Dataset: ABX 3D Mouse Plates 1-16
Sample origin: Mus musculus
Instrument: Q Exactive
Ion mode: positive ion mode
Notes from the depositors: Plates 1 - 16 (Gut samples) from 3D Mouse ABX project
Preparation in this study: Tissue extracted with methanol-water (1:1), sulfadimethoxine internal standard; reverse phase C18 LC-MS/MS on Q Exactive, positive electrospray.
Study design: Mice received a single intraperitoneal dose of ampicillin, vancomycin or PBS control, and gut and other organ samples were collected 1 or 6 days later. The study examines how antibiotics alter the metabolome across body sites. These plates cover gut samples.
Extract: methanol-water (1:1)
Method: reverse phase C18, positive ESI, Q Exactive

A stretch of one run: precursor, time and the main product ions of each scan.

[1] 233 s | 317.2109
1. 55.055(0.313)
2. 79.055(0.118)
3. 81.034(0.062)
4. 81.070(0.052)
5. 83.049(0.298)
6. 91.055(0.131)
7. 93.070(0.145)
8. 95.049(0.122)
9. 95.086(0.053)
10. 101.060(0.777)
11. 105.070(0.071)
12. 111.044(0.739)
13. 117.070(0.241)
14. 119.086(0.156)
15. 121.065(1.000)
16. 129.055(0.459)
17. 131.086(0.260)
18. 133.101(0.129)
19. 135.081(0.116)
20. 141.070(0.052)
21. 145.065(0.046)
22. 145.101(0.052)
23. 147.065(0.123)
24. 163.076(0.150)
25. 169.101(0.207)
26. 173.133(0.376)
27. 181.086(0.678)
28. 183.118(0.131)
29. 187.149(0.119)
30. 189.164(0.353)
31. 201.091(0.046)
32. 215.144(0.328)
33. 253.196(0.164)
34. 271.207(0.046)
35. 299.200(0.243)
36. 317.210(0.758)

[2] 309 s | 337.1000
1. 89.110(0.023)
2. 95.086(0.025)
3. 209.133(0.353)
4. 227.143(0.185)
5. 319.242(0.240)
6. 337.105(1.000)

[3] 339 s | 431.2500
1. 51.907(0.023)
2. 163.041(0.029)
3. 395.225(0.041)
4. 413.237(0.647)
5. 431.249(1.000)

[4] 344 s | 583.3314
1. 72.081(0.077)
2. 86.097(0.068)
3. 104.107(0.198)
4. 120.080(0.052)
5. 583.331(1.000)

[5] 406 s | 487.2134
1. 55.055(0.017)
2. 57.071(0.016)
3. 95.086(0.014)
4. 136.931(0.013)
5. 146.982(0.059)
6. 150.947(0.025)
7. 154.943(0.029)
8. 168.958(0.245)
9. 172.952(0.099)
10. 186.968(1.000)
11. 204.979(0.245)
12. 206.974(0.015)
13. 210.968(0.102)
14. 224.984(0.275)
15. 227.000(0.026)
16. 228.980(0.104)
17. 242.994(0.247)
18. 261.007(0.015)
19. 319.195(0.410)
20. 320.198(0.014)
21. 337.206(0.319)
22. 338.210(0.026)
23. 341.306(0.023)
24. 413.178(0.080)
25. 427.193(0.061)
26. 455.190(0.123)
27. 456.186(0.013)
28. 469.204(0.055)
29. 473.198(0.445)
30. 487.219(0.258)

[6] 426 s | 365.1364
1. 57.029(0.061)
2. 62.089(0.064)
3. 67.055(0.133)
4. 81.070(0.150)
5. 95.086(0.112)
6. 191.117(0.077)
7. 365.137(1.000)

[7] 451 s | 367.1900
1. 115.964(0.046)
2. 116.972(0.542)
3. 116.984(0.264)
4. 131.000(0.197)
5. 140.001(0.042)
6. 143.001(0.153)
7. 145.016(0.235)
8. 157.016(0.074)
9. 158.995(0.361)
10. 159.031(0.051)
11. 167.037(0.069)
12. 169.052(0.085)
13. 170.996(0.157)
14. 171.032(0.038)
15. 173.011(0.573)
16. 174.990(0.568)
17. 177.006(0.500)
18. 181.052(0.205)
19. 185.012(0.242)
20. 187.027(0.171)
21. 189.006(0.720)
22. 191.022(0.161)
23. 199.028(0.084)
24. 203.022(0.196)
25. 217.037(0.045)
26. 285.137(0.077)
27. 302.150(0.056)
28. 303.147(1.000)
29. 321.157(0.704)
30. 339.169(0.193)
31. 340.830(0.037)
32. 344.177(0.046)

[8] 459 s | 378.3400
1. 57.070(0.099)
2. 69.070(0.082)
3. 71.086(0.114)
4. 81.070(0.102)
5. 104.093(0.063)
6. 121.101(0.079)
7. 133.085(0.077)
8. 201.904(0.081)
9. 370.353(0.069)
10. 378.335(1.000)

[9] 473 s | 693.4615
1. 66.000(0.028)
2. 89.104(0.033)
3. 106.845(0.034)
4. 131.000(0.064)
5. 135.081(0.037)
6. 147.183(0.040)
7. 148.972(0.037)
8. 155.002(0.044)
9. 157.016(0.047)
10. 167.037(0.078)
11. 169.017(0.052)
12. 170.996(0.082)
13. 171.032(0.055)
14. 174.991(0.226)
15. 181.052(0.045)
16. 183.033(0.041)
17. 185.012(0.187)
18. 186.991(0.040)
19. 189.006(0.530)
20. 189.183(0.034)
21. 191.037(0.041)
22. 195.068(0.039)
23. 199.027(0.053)
24. 203.022(0.125)
25. 210.853(0.035)
26. 211.027(0.060)
27. 212.845(0.037)
28. 215.023(0.049)
29. 225.043(0.072)
30. 226.049(0.040)
31. 239.059(0.151)
32. 259.047(0.037)
33. 335.154(0.049)
34. 337.168(1.000)
35. 338.170(0.070)
36. 413.220(0.084)

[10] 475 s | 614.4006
1. 55.935(0.125)
2. 72.938(0.121)
3. 90.948(0.130)
4. 105.935(0.028)
5. 129.972(0.034)
6. 131.987(0.024)
7. 133.966(0.027)
8. 151.159(0.023)
9. 151.977(0.049)
10. 155.987(0.028)
11. 165.972(0.100)
12. 168.023(0.028)
13. 179.987(0.032)
14. 183.982(0.046)
15. 201.991(0.026)
16. 210.076(0.025)
17. 216.059(0.026)
18. 227.052(0.029)
19. 236.049(0.029)
20. 237.059(0.027)
21. 238.065(0.037)
22. 250.066(0.038)
23. 255.068(0.036)
24. 263.074(0.033)
25. 275.074(0.175)
26. 277.089(0.132)
27. 278.096(0.207)
28. 289.088(0.032)
29. 291.105(0.041)
30. 292.110(0.038)
31. 295.099(0.101)
32. 330.127(0.033)
33. 332.145(0.170)
34. 334.159(1.000)
35. 335.165(0.150)
36. 473.981(0.022)

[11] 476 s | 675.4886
1. 102.879(0.087)
2. 117.023(0.060)
3. 149.197(0.068)
4. 257.820(0.064)
5. 285.712(0.074)
6. 319.195(1.000)
7. 320.198(0.067)
8. 321.211(0.327)
9. 337.205(0.813)
10. 339.220(0.652)
11. 395.248(0.091)

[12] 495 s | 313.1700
1. 57.034(0.029)
2. 57.071(0.092)
3. 85.102(0.039)
4. 95.085(0.040)
5. 101.037(0.040)
6. 116.985(0.378)
7. 131.000(0.455)
8. 134.996(0.038)
9. 143.000(0.264)
10. 145.016(0.314)
11. 149.011(0.064)
12. 157.016(0.202)
13. 158.995(0.203)
14. 163.027(0.055)
15. 167.037(0.086)
16. 170.995(0.195)
17. 173.011(0.395)
18. 174.990(1.000)
19. 177.006(0.314)
20. 181.053(0.054)
21. 185.011(0.183)
22. 187.027(0.091)
23. 189.006(0.818)
24. 195.068(0.082)
25. 199.028(0.163)
26. 203.022(0.180)
27. 213.043(0.048)
28. 218.868(0.083)
29. 222.221(0.035)
30. 270.770(0.042)
31. 308.900(0.389)

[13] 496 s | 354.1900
1. 79.022(0.052)
2. 93.037(0.102)
3. 95.016(0.155)
4. 116.972(0.395)
5. 116.985(0.421)
6. 117.073(0.125)
7. 131.000(0.368)
8. 131.089(0.118)
9. 134.995(0.056)
10. 140.001(0.086)
11. 143.001(0.200)
12. 145.016(0.301)
13. 153.021(0.098)
14. 155.037(0.052)
15. 157.016(0.219)
16. 158.996(0.324)
17. 159.032(0.053)
18. 167.037(0.140)
19. 170.995(0.202)
20. 171.032(0.140)
21. 173.011(0.612)
22. 174.990(1.000)
23. 177.006(0.470)
24. 181.053(0.223)
25. 185.010(0.193)
26. 187.027(0.206)
27. 189.006(0.885)
28. 191.022(0.162)
29. 195.068(0.131)
30. 199.027(0.163)
31. 203.022(0.242)
32. 209.084(0.151)
33. 213.043(0.107)
34. 313.167(0.197)
35. 331.179(0.355)
36. 349.189(0.207)

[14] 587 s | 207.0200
1. 69.894(0.022)
2. 115.964(1.000)
3. 124.087(0.030)
4. 133.975(0.307)
5. 165.084(0.026)
6. 165.993(0.031)
7. 184.002(0.136)

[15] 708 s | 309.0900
1. 90.977(0.083)
2. 121.966(0.043)
3. 138.993(0.032)
4. 144.982(0.015)
5. 186.993(0.032)
6. 204.020(0.027)
7. 210.009(0.049)
8. 211.005(0.016)
9. 227.036(0.126)
10. 228.020(0.113)
11. 229.015(0.114)
12. 245.046(0.015)
13. 251.036(0.038)
14. 268.062(1.000)
15. 269.065(0.049)
16. 309.089(0.102)
